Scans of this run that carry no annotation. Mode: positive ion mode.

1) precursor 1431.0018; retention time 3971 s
[578.7260,34]
[766.0856,40]
[818.8507,36]
[826.7135,39]
[837.5817,100]
[838.6185,40]
[846.7798,58]
[849.6261,64]
[852.6505,42]
[853.6270,44]
[856.7988,52]
[857.7284,43]
[867.6050,46]
[871.6887,60]
[885.6211,51]
[1197.3171,33]
[1393.3927,34]
[1399.1322,36]
[1412.9044,67]
[1413.9036,69]
[1421.2961,58]
[1422.4747,41]

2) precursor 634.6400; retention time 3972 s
[95.0854,4]
[109.1011,2]
[121.1008,3]
[252.2680,11]
[253.2716,13]
[254.2745,3]
[264.2681,74]
[265.2715,100]
[266.2748,36]
[268.2997,9]
[282.2786,20]
[283.2821,26]
[284.2848,9]
[369.3912,3]
[616.6310,9]
[634.6349,10]

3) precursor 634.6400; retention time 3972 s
[265.3128,46]
[266.2695,16]
[268.3182,2]
[282.3130,5]
[283.3459,5]
[603.8229,4]
[604.7662,15]
[614.8491,3]
[615.8316,26]
[616.7734,100]
[617.6013,4]

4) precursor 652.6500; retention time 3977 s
[285.2771,2]
[300.3346,5]
[341.3340,2]
[355.3342,4]
[369.3938,3]
[383.3766,2]
[396.4558,13]
[411.4965,2]
[425.4753,3]
[482.5452,2]
[589.7680,19]
[592.5569,5]
[594.5854,2]
[596.7361,4]
[606.6833,15]
[616.6420,4]
[617.8338,4]
[620.7147,4]
[633.8003,10]
[634.7480,100]
[635.6922,26]

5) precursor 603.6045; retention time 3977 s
[252.2974,16]
[265.2525,39]
[321.2945,9]
[323.3366,10]
[337.3247,10]
[351.3326,12]
[365.4226,11]
[379.3977,14]
[393.4221,13]
[407.4400,12]
[421.4477,14]
[435.5190,14]
[449.4217,11]
[463.5136,15]
[477.5258,14]
[491.5386,9]
[505.5886,11]
[519.6313,14]
[529.5055,9]
[533.5609,8]
[567.7135,12]
[585.7349,100]

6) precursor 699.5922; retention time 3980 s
[269.2458,5]
[357.2816,45]
[375.3078,14]
[385.2728,3]
[429.3437,100]
[430.2037,2]
[447.3214,4]
[680.8976,6]
[681.6984,42]

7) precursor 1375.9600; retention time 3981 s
[453.4575,25]
[690.4656,26]
[694.7554,24]
[719.1407,23]
[749.7207,28]
[784.0522,34]
[799.7306,24]
[825.8018,35]
[827.3130,100]
[844.1321,22]
[851.6492,23]
[852.5420,29]
[991.3192,29]
[1004.1157,28]
[1092.1298,24]
[1120.1599,27]
[1261.4896,28]
[1296.7518,33]
[1316.7075,26]
[1357.4703,59]
[1358.6703,71]
[1359.5988,57]

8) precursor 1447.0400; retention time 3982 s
[575.5930,11]
[576.6014,9]
[717.6339,4]
[718.5602,2]
[825.6270,5]
[826.5427,4]
[843.5632,11]
[844.6036,7]
[853.5591,54]
[854.5754,46]
[871.5834,100]
[872.5715,74]
[873.2867,4]
[881.5955,5]
[882.6355,5]
[899.7849,10]
[900.6238,8]
[1192.9976,5]
[1429.2617,2]

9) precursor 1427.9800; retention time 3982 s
[95.0852,8]
[112.1195,3]
[121.1010,4]
[135.1168,3]
[176.9928,4]
[195.0033,3]
[237.2195,4]
[256.9579,10]
[258.9606,3]
[265.2535,5]
[266.2574,4]
[274.9686,100]
[275.9716,14]
[276.9727,34]
[549.4786,3]
[575.4991,14]
[576.5052,38]
[577.5086,42]
[578.5109,19]
[579.5150,5]
[605.5404,4]
[850.4617,4]

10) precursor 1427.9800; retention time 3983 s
[575.6221,16]
[576.6573,37]
[577.6505,41]
[578.6476,15]
[579.7158,6]
[604.6180,4]
[605.7012,4]
[822.7146,8]
[823.7690,11]
[824.7013,10]
[825.7074,4]
[832.6201,4]
[833.6981,3]
[849.7777,21]
[850.6830,58]
[851.6412,100]
[852.6235,98]
[853.6223,38]
[878.7517,9]
[879.8048,12]
[880.7681,12]
[881.7347,4]

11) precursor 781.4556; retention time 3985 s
[340.0498,14]
[407.4591,100]
[408.1858,5]
[763.1488,5]
[764.3917,30]

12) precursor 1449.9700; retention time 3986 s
[573.6487,8]
[575.6510,35]
[601.6469,39]
[603.6691,7]
[821.5529,4]
[831.6223,4]
[847.6534,17]
[848.8965,6]
[849.6405,88]
[850.6046,4]
[857.7024,5]
[873.6582,2]
[875.6035,100]
[876.6132,5]
[877.6495,19]
[903.7491,6]

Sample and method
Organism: Homo sapiens
MS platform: LTQ Orbitrap Velos
Preparation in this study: MPLEx chloroform/methanol extraction; lipid (organic) phase analysed by LC-MS/MS on LTQ Orbitrap Velos, positive mode, HSS T3 column.
Treatment: mock infection
Material: primary human airway epithelial cells
Extract: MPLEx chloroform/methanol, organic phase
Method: lipidomics, positive mode, LTQ Orbitrap Velos, HSS T3 column
Time: 48 h
Dataset: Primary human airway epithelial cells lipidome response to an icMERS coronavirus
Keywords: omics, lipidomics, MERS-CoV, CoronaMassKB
